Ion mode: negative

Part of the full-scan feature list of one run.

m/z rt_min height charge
118.920 11.50 8.1e0 -
267.150 11.50 7.7e0 -
162.986 11.51 9.1e0 -
103.924 11.51 9.1e0 -
406.282 11.51 6.1e0 -
206.971 11.52 1.5e1 -
143.864 11.52 5.3e0 -
168.839 11.53 1.3e1 -
144.923 11.53 1.0e1 -
170.832 11.54 1.7e1 -
118.992 11.54 1.0e1 -
122.895 11.54 7.0e0 -
405.283 11.55 1.5e1 -
112.989 11.55 7.9e0 -
199.805 11.58 1.5e1 -
127.868 11.58 1.3e1 -
172.837 11.59 2.2e1 -
103.917 11.59 6.4e0 -
136.897 11.60 1.2e1 -
117.927 11.61 2.0e1 -
199.860 11.61 1.6e1 -
183.019 11.61 1.1e1 -
155.871 11.61 9.7e0 -
137.013 11.62 2.9e1 -
112.983 11.63 1.1e1 -
163.870 11.63 1.1e1 -
207.836 11.63 8.1e0 -
162.844 11.64 2.7e1 -
160.845 11.64 2.6e1 -
114.938 11.64 1.3e1 -
168.836 11.64 1.3e1 -
266.151 11.64 1.0e1 -
125.877 11.64 3.1e1 -
118.997 11.64 7.1e0 -
174.830 11.68 1.2e1 -
173.875 11.68 9.1e0 -
205.838 11.68 5.1e0 -
137.009 11.69 2.9e1 -
311.175 11.69 1.3e1 -
169.000 11.69 1.0e1 -
